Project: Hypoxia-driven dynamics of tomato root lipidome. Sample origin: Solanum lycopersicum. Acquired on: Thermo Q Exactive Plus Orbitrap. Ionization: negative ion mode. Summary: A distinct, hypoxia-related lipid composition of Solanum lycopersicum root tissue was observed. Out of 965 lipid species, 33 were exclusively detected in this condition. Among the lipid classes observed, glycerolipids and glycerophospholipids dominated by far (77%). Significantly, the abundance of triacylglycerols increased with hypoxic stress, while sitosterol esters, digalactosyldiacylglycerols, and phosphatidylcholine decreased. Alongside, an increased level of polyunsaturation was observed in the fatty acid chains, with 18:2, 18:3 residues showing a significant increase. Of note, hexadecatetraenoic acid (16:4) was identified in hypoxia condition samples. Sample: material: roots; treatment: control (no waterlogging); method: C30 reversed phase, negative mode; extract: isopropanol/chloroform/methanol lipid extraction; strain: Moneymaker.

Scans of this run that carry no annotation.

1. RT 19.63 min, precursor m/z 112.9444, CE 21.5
68.9942[1000]

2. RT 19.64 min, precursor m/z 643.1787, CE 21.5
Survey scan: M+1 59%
69.0410[38]; 100.9320[225]; 101.0763[44]; 115.9193[489]; 153.0693[50]; 158.9743[1000]; 165.0910[50]; 405.8566[50]; 472.7858[47]

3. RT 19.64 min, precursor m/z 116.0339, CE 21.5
71.0693[35]; 99.9243[1000]; 100.9244[52]

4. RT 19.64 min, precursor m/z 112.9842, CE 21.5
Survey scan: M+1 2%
68.9942[1000]; 112.9842[92]

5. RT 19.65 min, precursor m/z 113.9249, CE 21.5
59.0487[18]; 68.9942[658]; 69.8839[73]; 69.8882[45]; 69.9976[586]; 97.9298[121]; 113.9249[1000]

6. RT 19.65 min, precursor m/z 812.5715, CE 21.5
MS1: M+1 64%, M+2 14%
99.9245[23]; 100.9322[162]; 115.9193[365]; 158.9745[1000]

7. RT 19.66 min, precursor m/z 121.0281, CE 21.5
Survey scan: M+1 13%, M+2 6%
55.9010[19]; 68.9411[17]; 94.0283[64]; 121.0281[1000]

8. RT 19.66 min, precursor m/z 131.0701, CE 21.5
85.0643[308]; 87.0436[553]; 97.0198[51]; 99.9242[247]; 113.0229[65]; 113.9249[1000]; 131.0702[416]

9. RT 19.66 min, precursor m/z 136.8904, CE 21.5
93.0331[158]; 108.8980[21]; 130.0873[20]; 136.8905[1000]

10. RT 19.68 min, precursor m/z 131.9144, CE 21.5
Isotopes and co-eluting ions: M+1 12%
99.9243[66]; 100.9320[65]; 115.9193[1000]

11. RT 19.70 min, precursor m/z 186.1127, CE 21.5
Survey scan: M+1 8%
52.9758[15]; 115.9196[17]; 120.0320[19]; 125.0959[643]; 139.8884[38]; 141.9040[41]; 142.0942[36]; 142.1226[24]; 142.8969[137]; 143.0693[20]; 158.8920[181]; 163.0423[17]; 163.1464[20]; 186.1127[1000]

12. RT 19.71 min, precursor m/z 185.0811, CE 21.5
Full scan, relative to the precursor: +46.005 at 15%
62.0307[42]; 113.0960[59]; 123.0797[124]; 125.0959[228]; 134.9007[40]; 136.9508[47]; 139.8884[79]; 140.8986[659]; 141.0549[44]; 141.0907[921]; 152.1592[54]; 156.8937[1000]; 185.0811[496]

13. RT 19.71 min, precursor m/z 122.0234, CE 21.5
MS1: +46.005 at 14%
94.0283[402]; 122.0235[1000]

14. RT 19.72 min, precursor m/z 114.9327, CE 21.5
68.9942[249]; 71.0485[19]; 97.9299[127]; 99.9243[767]; 114.9327[1000]

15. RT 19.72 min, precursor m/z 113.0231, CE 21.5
68.9942[1000]

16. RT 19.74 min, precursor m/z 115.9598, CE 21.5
69.8631[110]; 69.8674[89]; 99.9243[1000]

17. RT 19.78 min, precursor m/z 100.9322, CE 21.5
83.9294[6]; 100.9321[1000]

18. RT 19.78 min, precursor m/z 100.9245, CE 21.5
99.9243[373]; 100.9022[5]; 100.9245[333]; 100.9321[1000]; 100.9655[9]

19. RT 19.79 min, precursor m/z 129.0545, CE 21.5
68.9289[1000]; 83.0483[38]; 85.0278[227]; 99.9245[193]; 101.0228[115]; 129.0547[118]

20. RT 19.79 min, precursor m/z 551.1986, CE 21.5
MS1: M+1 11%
68.9942[87]; 70.5702[50]; 70.5744[154]; 104.1631[24]; 112.9842[1000]; 198.4065[25]; 396.4976[25]

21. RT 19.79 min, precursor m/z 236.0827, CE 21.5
91.9301[183]; 103.9187[154]; 107.9250[109]; 112.9845[90]; 127.0648[74]; 135.8611[89]; 162.8930[82]; 174.0088[292]; 175.1868[79]; 176.0243[739]; 178.0400[1000]; 203.9408[182]; 204.9397[150]; 236.0851[127]

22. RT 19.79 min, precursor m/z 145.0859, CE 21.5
83.0487[51]; 99.0802[32]; 99.9244[44]; 100.9321[544]; 101.0593[57]; 101.9322[49]; 115.9193[1000]; 116.9194[117]; 116.9272[37]; 145.0856[24]

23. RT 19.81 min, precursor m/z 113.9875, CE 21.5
57.0330[22]; 59.0486[23]; 68.9942[1000]; 69.9976[885]; 70.0281[21]; 97.9298[191]; 113.9875[182]

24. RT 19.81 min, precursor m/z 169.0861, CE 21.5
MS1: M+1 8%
50.0774[23]; 63.9373[25]; 71.0127[29]; 71.0488[74]; 97.0644[69]; 123.0802[26]; 125.0593[80]; 125.0958[1000]; 141.0907[54]; 146.0471[25]; 169.0862[417]

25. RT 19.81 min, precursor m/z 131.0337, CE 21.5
70.9098[101]; 70.9138[162]; 85.0643[224]; 87.0435[569]; 99.9243[226]; 107.8546[49]; 113.0229[64]; 113.9249[1000]; 131.0340[276]

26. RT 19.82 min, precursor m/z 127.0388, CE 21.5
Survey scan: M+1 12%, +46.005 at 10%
54.0635[151]; 71.0126[170]; 83.0487[1000]; 127.0388[451]

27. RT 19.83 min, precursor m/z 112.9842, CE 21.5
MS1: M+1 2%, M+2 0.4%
68.9942[1000]; 112.9842[93]

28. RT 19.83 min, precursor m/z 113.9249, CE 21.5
59.0486[26]; 68.9942[716]; 69.8821[29]; 69.8862[92]; 69.9976[662]; 97.9299[131]; 113.9248[1000]

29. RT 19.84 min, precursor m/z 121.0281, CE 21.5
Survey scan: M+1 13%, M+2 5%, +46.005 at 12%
86.0054[20]; 94.0283[70]; 99.1387[22]; 121.0282[1000]

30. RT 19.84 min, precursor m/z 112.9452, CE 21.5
68.9942[1000]

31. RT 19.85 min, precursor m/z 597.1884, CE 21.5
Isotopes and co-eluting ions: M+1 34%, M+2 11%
100.9320[170]; 112.9842[141]; 115.9194[441]; 158.9745[1000]; 170.0895[41]; 388.8346[37]

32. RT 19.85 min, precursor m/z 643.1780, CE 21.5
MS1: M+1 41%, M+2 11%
71.0735[182]; 71.0776[102]; 100.9320[210]; 115.9193[547]; 134.9352[46]; 140.9646[42]; 158.9745[1000]; 271.7937[43]; 315.8183[41]; 355.3205[53]

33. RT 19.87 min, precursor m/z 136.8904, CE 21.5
93.0331[220]; 136.8905[1000]

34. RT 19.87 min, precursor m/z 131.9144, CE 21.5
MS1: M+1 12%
99.9243[63]; 100.9322[69]; 115.9193[1000]

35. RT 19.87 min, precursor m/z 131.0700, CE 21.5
59.0125[46]; 70.9241[85]; 70.9283[174]; 85.0644[189]; 87.0437[447]; 98.9372[59]; 99.9243[252]; 113.0226[58]; 113.9248[1000]; 131.0700[358]

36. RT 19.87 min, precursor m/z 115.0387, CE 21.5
68.9942[216]; 97.9300[106]; 99.9243[1000]

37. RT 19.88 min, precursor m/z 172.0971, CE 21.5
52.9621[57]; 68.9520[64]; 71.0703[246]; 71.0748[132]; 71.0781[130]; 111.0802[952]; 116.9187[68]; 128.0788[125]; 129.0906[115]; 172.0969[1000]

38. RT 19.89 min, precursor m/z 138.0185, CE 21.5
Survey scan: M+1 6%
58.8916[27]; 59.0442[23]; 108.0201[99]; 111.0070[49]; 138.0184[1000]

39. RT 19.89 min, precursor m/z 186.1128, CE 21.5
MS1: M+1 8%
124.0981[18]; 125.0958[713]; 127.8882[34]; 139.8882[45]; 141.9039[45]; 142.0944[30]; 142.8970[127]; 143.0697[23]; 158.8920[158]; 169.0851[21]; 186.1127[1000]

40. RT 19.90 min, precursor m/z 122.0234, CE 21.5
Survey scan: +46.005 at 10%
63.0397[42]; 94.0282[374]; 122.0235[1000]
